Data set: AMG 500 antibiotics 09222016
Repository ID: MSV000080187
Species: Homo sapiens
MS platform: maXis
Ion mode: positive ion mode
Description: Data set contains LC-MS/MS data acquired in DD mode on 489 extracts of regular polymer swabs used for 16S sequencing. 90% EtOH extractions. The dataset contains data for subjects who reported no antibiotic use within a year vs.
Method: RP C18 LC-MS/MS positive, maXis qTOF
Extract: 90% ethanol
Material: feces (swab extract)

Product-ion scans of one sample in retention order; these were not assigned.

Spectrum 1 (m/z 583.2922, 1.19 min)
LOW	581.3591 / 580.1586 / 578.6801 / 574.7985 / 558.5141 / 535.1953 / 527.1279 / 526.2949 / 523.0871 / 516.8860 / 512.0060 / 506.1697 / 487.0030 / 479.2353 / 464.7416 / 442.8684 / 418.0638 / 386.8315 / 346.0716 / 345.8285 / 333.9787 / 306.0144 / 299.9442 / 293.1358 / 277.0170 / 276.0233 / 274.0290 / 242.1095 / 235.0726 / 220.9593 / 217.1047 / 212.0067 / 118.0952 / 95.0544
MID	525.2870
TOP	583.2947

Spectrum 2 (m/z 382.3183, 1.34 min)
LOW	366.0223 / 360.2439 / 348.0461 / 335.0847 / 334.1494 / 329.2005 / 324.3231 / 313.9629 / 313.2133 / 294.0903 / 293.1914 / 293.1064 / 290.6962 / 282.8340 / 277.0837 / 262.0118 / 261.1518 / 253.1595 / 243.0617 / 238.0714 / 197.1145 / 194.1370 / 191.0230 / 187.1485 / 182.1031 / 171.9845 / 157.1017 / 155.0838 / 153.0234 / 150.0169 / 149.0237 / 113.9793 / 84.0383
MID	184.1515 / 156.1385
TOP	183.1481

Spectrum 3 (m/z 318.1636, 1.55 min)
LOW	302.1330 / 301.1349 / 299.8609 / 299.1213 / 297.0501 / 271.0305 / 266.9149 / 220.0971 / 194.1750 / 192.0930 / 191.9778 / 141.9560 / 89.0549
MID	277.1064 / 268.1537 / 263.0187 / 224.0482 / 223.0602 / 212.1032 / 207.0504 / 200.8540 / 180.9115 / 157.1417 / 134.0703 / 124.0707 / 83.0865
TOP	318.1644

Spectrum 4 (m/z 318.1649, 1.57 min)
LOW	311.9166 / 301.1648 / 294.0635 / 290.8994 / 281.9211 / 274.1352 / 261.0920 / 244.0025 / 242.8872 / 239.1386 / 239.0837 / 232.0845 / 228.0239 / 214.9665 / 192.0654 / 175.0925 / 161.0079 / 159.9652 / 149.0934 / 148.0483 / 131.0723 / 105.0684 / 89.0589
MID	300.1485 / 293.0479 / 284.8801 / 263.0728 / 244.1248 / 221.0952 / 221.0306 / 187.0897 / 146.0927 / 144.0815 / 115.0517
TOP	318.1670

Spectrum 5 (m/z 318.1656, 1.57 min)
LOW	316.6638 / 303.3280 / 299.1110 / 293.8928 / 285.8993 / 266.9105 / 265.8620 / 247.1600 / 207.1124 / 196.0949 / 175.1100 / 174.8968 / 143.0480 / 141.9608 / 137.0590 / 110.9125 / 83.0503
MID	316.1670 / 132.0602
TOP	318.1655

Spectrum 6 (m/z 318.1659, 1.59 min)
LOW	307.2232 / 274.1400 / 273.1119 / 270.1285 / 251.0730 / 228.0097 / 158.9283 / 127.1018
MID	316.2831 / 315.8834 / 301.1323 / 295.0331 / 281.1525 / 279.1427 / 261.1286 / 257.1497 / 255.8732 / 221.0406 / 205.0760 / 203.1094 / 181.0418 / 169.0819 / 116.0586
TOP	318.1670

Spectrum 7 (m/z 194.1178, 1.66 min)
LOW	149.0248 / 138.9357 / 89.0599
MID	192.1439 / 163.0340 / 160.9381 / 152.9747 / 135.0426 / 107.0468
TOP	194.1197

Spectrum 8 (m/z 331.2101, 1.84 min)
LOW	329.6693 / 329.2625 / 329.1522 / 329.1234 / 314.1425 / 291.1439 / 279.0915 / 265.8736 / 261.9299 / 223.0424 / 211.9963 / 211.9053 / 172.9541 / 160.0770 / 154.1223 / 129.0023 / 115.9993 / 108.0437
MID	306.1199 / 261.0284 / 227.2110 / 225.0800 / 213.9572 / 210.1202 / 137.0976 / 136.9110 / 136.0652 / 133.0833 / 132.0861
TOP	331.2104

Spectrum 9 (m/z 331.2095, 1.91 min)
LOW	329.1925 / 312.1385 / 311.1674 / 309.8707 / 302.9174 / 287.0040 / 282.8831 / 281.8739 / 268.1211 / 266.9174 / 262.0719 / 248.0129 / 247.1388 / 229.1516 / 229.0515 / 226.8957 / 204.9499 / 185.1326 / 185.1051 / 183.0745 / 177.1078 / 168.9249 / 149.1400 / 139.1121 / 136.8768 / 120.0930 / 103.0422 / 89.0630 / 82.0584 / 81.0706
MID	133.0854
TOP	331.2073

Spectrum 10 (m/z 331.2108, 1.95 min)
LOW	329.2036 / 315.1366 / 287.8908 / 275.9829 / 267.0677 / 258.8402 / 255.0811 / 241.0394 / 231.9709 / 231.0921 / 227.9556 / 223.1273 / 207.0112 / 190.8755 / 183.0419 / 164.1042 / 139.1084 / 103.0392
MID	280.9160 / 255.0362 / 251.8748
TOP	331.2105

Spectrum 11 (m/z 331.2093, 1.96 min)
LOW	313.0675 / 309.8725 / 301.1310 / 285.1870 / 272.0905 / 265.2521 / 255.9126 / 242.0912 / 214.2000 / 210.0408 / 208.0693 / 206.8570 / 178.0963 / 177.1114 / 167.0322 / 111.8874 / 87.0446
MID	297.8452 / 290.9277 / 282.8759 / 266.9002 / 264.9036 / 229.0835 / 175.0914 / 144.0776 / 134.0953 / 133.0645
TOP	331.2107

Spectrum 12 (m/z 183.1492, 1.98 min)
LOW	179.9798 / 176.9773 / 170.9320 / 165.0460 / 164.0703 / 157.1358 / 153.9837 / 137.9606 / 136.9853 / 136.9548 / 134.0670 / 133.9897 / 99.9466 / 99.0012 / 98.9723 / 96.9761
MID	177.9837 / 136.0804 / 115.9799
HIGH	183.1507 / 141.9581 / 131.9744 / 113.9633 / 97.9681
TOP	159.9676 / 156.1376

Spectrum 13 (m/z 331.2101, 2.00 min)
LOW	291.8905 / 271.2240 / 260.9559 / 259.1354 / 233.0667 / 204.1013 / 172.9417 / 168.0984 / 107.0720 / 89.0616
MID	304.1978 / 240.8503 / 229.9495 / 208.8564 / 199.0959 / 188.1001 / 183.1053 / 137.1293 / 113.0957
TOP	331.2112

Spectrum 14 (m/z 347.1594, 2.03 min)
LOW	269.0076 / 254.0397 / 143.9504 / 129.0690
MID	343.0550 / 318.1339 / 302.1574 / 285.0645 / 264.8939 / 230.1173 / 221.1325 / 205.0707 / 200.0718 / 197.0076 / 176.9839 / 107.0548
TOP	347.1644

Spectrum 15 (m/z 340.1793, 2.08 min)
LOW	338.6655 / 337.8677 / 333.1741 / 320.1699 / 315.0742 / 294.1911 / 277.0896 / 276.1022 / 255.0637 / 247.0433 / 245.2228 / 243.0664 / 211.0404 / 203.1231 / 200.1023 / 189.0609 / 189.0033 / 173.0730 / 171.1380 / 165.0101 / 152.9515 / 151.0366 / 146.0584 / 83.0844
MID	133.0859
TOP	340.1761

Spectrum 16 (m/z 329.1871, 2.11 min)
LOW	263.8463 / 178.9737
MID	313.1271 / 300.1437 / 287.9967 / 281.9172 / 271.0782 / 268.1351 / 264.9042 / 263.8996 / 218.9731 / 218.8771 / 197.9113 / 182.0809 / 178.0726 / 160.9884 / 144.1397 / 144.0568 / 134.0896 / 133.0885 / 107.0705 / 103.0360 / 90.0668 / 89.0898 / 83.0488
HIGH	177.1121 / 144.0767
TOP	89.0616

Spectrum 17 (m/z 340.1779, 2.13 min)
LOW	338.1997 / 338.1636 / 337.2079 / 323.0994 / 322.1240 / 311.1952 / 304.8481 / 297.1382 / 292.1469 / 290.8840 / 278.1022 / 271.0132 / 251.1489 / 238.9189 / 228.1421 / 207.1006 / 186.0890 / 183.0626 / 178.1196 / 177.1082 / 133.0846 / 132.9662 / 131.0072 / 120.0458 / 105.0309 / 96.9959 / 86.0676
MID	89.0590
TOP	340.1783

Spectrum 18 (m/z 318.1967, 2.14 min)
LOW	316.2814 / 304.0609 / 301.0926 / 283.1008 / 275.1534 / 258.1733 / 248.0901 / 228.9133 / 219.2092 / 219.1216 / 210.9205 / 204.0615 / 200.9967 / 196.1978 / 194.9500 / 180.0846 / 177.1062 / 173.1312 / 164.1013 / 149.0189 / 134.0888 / 89.9117
MID	316.1659 / 303.1116 / 194.0810 / 194.0545 / 170.1098 / 155.0941 / 124.0803 / 107.0714 / 105.0684 / 102.0649 / 85.0284 / 80.0575
HIGH	133.0860
TOP	89.0580

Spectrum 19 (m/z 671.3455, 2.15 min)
LOW	669.3115 / 668.3671 / 667.5327 / 662.6584 / 625.1190 / 622.1116 / 619.0608 / 618.3936 / 615.3405 / 614.3438 / 613.6808 / 613.3414 / 598.8516 / 591.8417 / 573.1876 / 554.5329 / 490.1241 / 467.2743 / 449.2163 / 439.9195 / 419.4360 / 419.1914 / 394.1016 / 388.1762 / 370.1364 / 351.0919 / 337.1973 / 334.1148 / 322.8912 / 319.1296 / 310.0817 / 283.9684 / 198.1440 / 196.1327 / 89.0597
TOP	671.3463

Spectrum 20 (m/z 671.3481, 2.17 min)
LOW	669.2845 / 668.4084 / 651.3759 / 650.2946 / 613.0745 / 601.6083 / 586.8580 / 569.5732 / 567.2662 / 531.0537 / 528.7197 / 505.6182 / 443.1605 / 438.0785 / 435.2048 / 390.8116 / 389.1696 / 345.1114 / 327.9420 / 321.9167 / 317.9383 / 308.7657 / 301.1472 / 293.8420 / 288.0843 / 261.0717 / 254.9202 / 231.0808 / 209.1134 / 191.0899 / 190.9964 / 133.0896 / 112.0481
MID	614.3320 / 613.3321
TOP	671.3471

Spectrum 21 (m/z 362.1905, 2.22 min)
LOW	360.1891 / 360.0996 / 359.6745 / 358.4091 / 357.0065 / 347.1558 / 345.1931 / 342.1523 / 339.1548 / 331.1638 / 328.9012 / 319.0903 / 316.1747 / 279.0878 / 263.1167 / 248.1227 / 222.0464 / 202.0730 / 196.0703 / 190.0451 / 187.0476 / 185.1349 / 181.0354 / 180.0885 / 177.1110 / 153.0687 / 142.0931 / 133.0839 / 121.0897 / 120.0508 / 105.0753 / 87.0447
MID	89.0612
TOP	362.1930

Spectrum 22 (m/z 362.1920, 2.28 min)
LOW	360.6877 / 360.1812 / 360.1167 / 344.2315 / 337.2086 / 334.0771 / 333.2222 / 325.1168 / 303.1229 / 286.1471 / 274.0544 / 265.1608 / 245.0389 / 244.0699 / 221.1470 / 206.1311 / 189.0314 / 188.1096 / 184.0421 / 178.1152 / 177.1131 / 171.0956 / 166.0937 / 155.1033 / 146.0985 / 144.0771 / 143.9865 / 133.0856 / 128.0733 / 124.1274 / 124.0800 / 102.0690 / 90.0667 / 80.0563
MID	89.0607
TOP	362.1921

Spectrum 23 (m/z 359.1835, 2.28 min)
MID	357.1523 / 331.1698 / 330.9877 / 316.8684 / 259.0482 / 237.0763 / 225.0660 / 225.0437 / 207.0497 / 103.0365
HIGH	357.2635 / 357.1176 / 332.1699 / 321.1203 / 318.6985 / 291.1646 / 277.0917 / 276.0993 / 251.0766 / 233.0725 / 205.0910 / 199.1770 / 183.0322 / 181.0435 / 163.0791 / 161.0681 / 152.9425 / 142.0791 / 135.0923 / 133.0821 / 129.0562 / 126.0889
TOP	311.1140 / 163.0290 / 144.0762 / 89.0564

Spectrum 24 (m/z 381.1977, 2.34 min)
LOW	175.1101 / 155.0630
MID	379.2430 / 365.1441 / 364.2279 / 356.1975 / 345.8059 / 335.1581 / 334.1484 / 325.0964 / 294.1074 / 266.1062 / 250.1537 / 250.0892 / 232.1421 / 225.0574 / 218.1002 / 217.1001 / 214.0852 / 207.1250 / 207.0378 / 201.1659 / 196.0856 / 183.0714 / 178.0801 / 163.0303 / 146.0987 / 144.0767 / 120.0772 / 117.0584 / 111.0744
HIGH	177.1118 / 133.0858 / 103.0410
TOP	381.1923 / 89.0614

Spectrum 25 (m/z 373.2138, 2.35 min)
LOW	241.1006
MID	371.1945 / 371.1386 / 358.1483 / 356.1157 / 342.0554 / 334.0594 / 311.0548 / 301.1578 / 293.6816 / 262.0895 / 260.1329 / 259.1110 / 255.1606 / 249.0484 / 213.0959 / 196.1395 / 188.1009 / 178.1171 / 171.0322 / 163.0708 / 161.1273 / 160.0425 / 159.0954 / 153.0224 / 135.0900 / 131.0572 / 130.0547 / 124.0835 / 122.0652 / 117.0915 / 111.0721 / 81.0715
HIGH	133.0836
TOP	177.1127 / 89.0585

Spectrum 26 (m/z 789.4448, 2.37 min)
LOW	787.4315 / 787.3436 / 786.5051 / 785.4860 / 773.4290 / 769.4808 / 768.4658 / 759.2225 / 708.4794 / 699.6883 / 670.1156 / 629.2388 / 586.5081 / 547.9865 / 487.1093 / 472.9401 / 467.9202 / 437.2460 / 417.2614 / 409.0623 / 393.2122 / 389.1854 / 366.1508 / 308.9336 / 290.0682 / 285.0578 / 243.9396 / 223.1061 / 216.8485 / 213.1241 / 185.1324 / 133.0910 / 116.0735 / 89.0598 / 87.0466
TOP	789.4460

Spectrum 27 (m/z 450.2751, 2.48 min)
LOW	448.7439 / 448.3097 / 448.2569 / 447.1927 / 437.2322 / 393.2160 / 330.0979 / 305.1555 / 296.1195 / 239.1531 / 237.0725 / 207.0957 / 199.1251 / 195.1201 / 181.0956 / 169.0989 / 168.1137 / 166.0923 / 161.1314 / 142.0780 / 117.0903 / 111.0730 / 105.0686 / 104.9613 / 87.0407
MID	221.1376 / 193.0477 / 155.1000 / 146.0932 / 134.0893 / 102.0680 / 80.0549
HIGH	177.1109 / 124.0810
TOP	133.0849 / 89.0592

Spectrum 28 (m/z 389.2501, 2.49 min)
LOW	387.1901 / 367.0282 / 344.2150 / 341.0836 / 338.8143 / 335.2058 / 328.1524 / 323.9109 / 315.1531 / 291.1759 / 273.0924 / 272.1271 / 231.0944 / 205.1355 / 202.9856 / 201.1486 / 193.1235 / 192.0665 / 173.0705 / 169.1023 / 168.0858 / 161.0654 / 158.0907 / 149.0226 / 147.0684 / 147.0358 / 143.0699 / 136.0840 / 129.0531 / 128.0517 / 125.0960 / 115.0767 / 87.0446 / 85.0657
HIGH	387.2331
TOP	389.2512

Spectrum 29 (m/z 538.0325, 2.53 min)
LOW	494.0359 / 352.9819 / 350.9658 / 322.9740 / 305.9868 / 297.9368 / 281.9867 / 275.9731 / 210.1160 / 199.1264 / 195.9810 / 193.0504 / 188.1057 / 176.9637 / 168.1071 / 164.1031 / 134.0925 / 107.0751 / 81.0350
MID	538.0331 / 535.7872 / 535.2855 / 494.9922 / 466.9944 / 423.0244 / 221.1361 / 177.1119 / 166.0898 / 155.0995 / 144.0772 / 124.0793 / 102.0679 / 87.0424 / 80.0552
TOP	133.0856 / 89.0599

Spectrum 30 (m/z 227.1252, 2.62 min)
LOW	210.1721 / 183.1498 / 180.9451 / 179.9553 / 179.0843 / 168.0017 / 163.1522 / 123.9468
MID	97.0664
TOP	227.1248
